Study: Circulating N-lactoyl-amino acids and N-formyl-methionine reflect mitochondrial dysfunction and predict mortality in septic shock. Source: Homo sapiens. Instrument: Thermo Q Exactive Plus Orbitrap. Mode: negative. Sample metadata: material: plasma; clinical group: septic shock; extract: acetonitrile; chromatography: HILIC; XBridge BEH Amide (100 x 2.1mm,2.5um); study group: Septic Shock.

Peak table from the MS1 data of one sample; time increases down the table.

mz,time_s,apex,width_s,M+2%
132.020,113,4.2e4,16,-
81.010,113,3.9e4,8,-
206.043,114,1.6e5,10,-
163.033,114,1.5e5,16,-
255.125,114,1.1e5,14,-
149.061,114,1.0e5,15,-
140.969,114,8.8e4,8,-
197.118,114,8.4e4,21,-
257.070,114,5.8e4,8,-
114.999,114,5.2e4,8,-
97.066,114,4.4e4,14,-
179.135,115,8.8e4,15,-
204.036,115,7.0e4,12,-
251.050,115,6.7e4,10,-
276.018,115,5.9e4,13,-
157.062,115,5.8e4,14,-
149.987,115,5.5e4,7,-
147.012,115,4.7e4,13,-
73.029,116,5.9e5,6,-
254.982,116,5.4e5,8,-
119.035,116,4.9e5,36,-
179.035,116,4.6e5,21,-
92.035,116,3.1e5,58,-
265.065,116,2.0e5,10,-
248.050,116,1.2e5,17,-
353.261,116,1.0e5,16,-
168.024,116,6.8e4,13,-
197.043,116,6.6e4,15,-
215.014,116,5.6e4,14,-
165.040,116,3.9e4,17,-
221.039,117,7.3e5,17,-
89.025,117,4.6e5,16,-
176.834,117,1.0e5,35,-
473.261,117,9.1e4,13,-
167.071,117,8.4e4,15,-
78.817,117,6.6e4,14,-
146.082,117,5.8e4,8,-
191.028,117,5.4e4,16,-
87.045,119,5.4e5,12,-
353.087,119,2.7e5,8,-
188.072,119,1.5e5,15,-
708.268,119,1.4e5,10,-
429.235,119,1.2e5,12,-
158.939,119,6.7e4,17,-
674.993,119,4.7e4,12,-
219.023,120,2.3e5,23,-
78.706,121,9.8e5,28,-
151.040,121,4.4e5,9,-
242.176,121,3.8e5,24,-
447.206,121,3.3e5,27,-
78.818,121,2.0e5,19,-
714.319,121,1.7e5,23,-
353.216,121,1.4e5,19,-
745.284,121,1.4e5,30,-
391.286,121,1.2e5,28,-
239.049,121,1.0e5,26,-
353.073,121,9.9e4,19,-
160.040,121,9.8e4,7,-
759.567,121,8.1e4,5,-
267.091,121,7.4e4,30,-
136.991,121,7.4e4,14,-
121.259,121,6.5e4,34,-
118.041,121,6.2e4,23,-
85.004,122,6.2e5,12,-
167.852,122,3.5e5,15,-
469.208,122,2.3e5,15,-
716.318,122,1.8e5,26,-
199.018,122,9.3e4,28,-
113.097,123,9.5e5,8,-
169.850,123,5.3e5,20,-
119.035,123,5.0e5,6,-
117.019,123,2.6e5,22,-
115.043,123,2.2e5,9,-
885.551,123,2.0e5,10,-
119.050,123,1.8e5,20,-
520.227,123,1.2e5,19,-
242.985,123,7.4e4,14,-
97.030,123,5.1e4,10,-
224.763,124,7.4e5,14,-
147.045,124,3.3e5,20,-
226.761,124,2.1e5,12,-
209.014,124,1.4e5,40,-
221.084,124,1.3e5,10,-
125.035,124,1.3e5,20,-
176.850,124,1.1e5,14,-
178.847,124,8.9e4,10,-
112.017,124,8.2e4,6,-
746.288,124,7.2e4,12,-
180.038,124,5.5e4,17,-
222.765,126,1.1e6,14,-
71.014,126,3.1e5,15,-
179.844,126,2.6e5,13,-
171.848,126,1.7e5,22,-
357.173,126,1.4e5,28,-
344.052,126,1.1e5,8,-
375.144,126,8.2e4,13,-
512.269,126,7.6e4,8,-
124.051,126,7.4e4,13,-
101.024,127,4.4e5,6,-
303.681,127,3.7e5,12,-
142.917,127,2.3e5,15,-
140.919,127,2.0e5,12,-
78.917,127,1.3e5,16,-
434.078,127,1.1e5,10,-
457.171,127,1.0e5,14,-
316.960,127,9.4e4,8,-
433.393,127,8.9e4,7,-
339.002,127,8.3e4,7,-
561.332,127,7.6e4,7,-
115.003,128,7.7e5,13,-
352.939,128,6.1e5,17,-
151.040,128,5.5e5,14,-
435.061,128,5.1e5,12,-
353.125,128,4.7e5,34,-
519.223,128,4.7e5,21,-
220.767,128,4.6e5,14,-
305.186,128,3.0e5,22,-
301.683,128,3.0e5,10,-
181.842,128,2.7e5,13,-
80.918,128,2.1e5,9,-
436.168,128,1.8e5,28,-
349.574,128,1.8e5,12,-
356.804,128,1.7e5,10,-
108.773,128,1.5e5,14,-
108.274,128,1.4e5,14,-
455.175,128,1.4e5,15,-
184.823,128,1.3e5,7,-
434.782,128,1.3e5,10,-
97.733,128,1.0e5,14,-
97.520,128,8.3e4,14,-
106.041,128,7.5e4,52,-
107.050,129,5.3e5,3,-
72.993,129,2.7e5,9,-
182.825,129,2.0e5,9,-
305.679,129,2.0e5,12,-
237.034,129,1.9e5,17,-
126.017,129,1.9e5,66,-
579.350,129,1.6e5,18,-
163.112,129,1.4e5,25,-
861.551,129,1.2e5,6,-
123.012,129,8.5e4,15,-
232.975,129,7.0e4,5,-
148.048,129,6.2e4,10,-
449.082,130,8.7e5,12,-
78.918,130,6.8e5,15,-
455.069,130,4.9e5,13,100
156.041,130,4.5e5,15,-
433.112,130,3.4e5,14,-
113.061,130,2.9e5,21,-
99.020,130,2.1e5,15,-
100.004,130,1.7e5,17,-
93.035,130,1.5e5,24,-
248.768,130,7.6e4,9,-
451.080,131,1.0e6,12,-
353.197,131,4.7e5,31,-
435.054,131,4.6e5,15,-
353.119,131,3.2e5,28,-
525.282,131,1.7e5,22,-
353.222,131,1.5e5,14,-
477.180,131,1.3e5,20,-
211.072,133,1.0e6,11,-
454.172,133,5.1e5,15,-
175.025,133,3.2e5,36,-
673.990,133,2.6e5,31,-
353.203,133,2.3e5,37,-
555.203,133,1.7e5,12,-
159.029,133,1.5e5,30,-
874.509,133,1.1e5,9,-
480.310,133,1.1e5,17,-
212.104,133,7.3e4,13,-
107.050,134,1.0e6,6,-
73.030,134,7.3e5,16,-
99.009,134,2.8e5,36,-
71.014,134,2.8e5,5,-
122.033,134,1.5e5,19,-
241.040,134,1.4e5,48,-
505.220,134,1.2e5,11,-
336.160,134,1.2e5,16,-
239.059,134,9.1e4,16,-
467.156,134,8.7e4,15,-
88.292,135,8.5e5,36,-
200.031,135,8.2e5,21,-
352.943,135,5.9e5,6,-
715.315,135,4.7e5,33,-
580.363,135,4.1e5,29,-
111.020,135,3.0e5,9,-
349.566,135,1.6e5,19,-
356.812,135,1.6e5,12,-
113.036,135,1.6e5,11,-
343.087,135,1.2e5,19,-
105.038,135,1.2e5,19,-
311.222,135,9.9e4,23,-
537.332,135,9.6e4,20,-
218.046,135,9.0e4,22,-
582.377,135,8.4e4,20,-
306.189,135,6.9e4,22,-
438.177,136,6.3e5,36,-
554.199,136,5.6e5,21,-
89.025,136,4.3e5,14,-
212.075,136,3.9e5,115,-
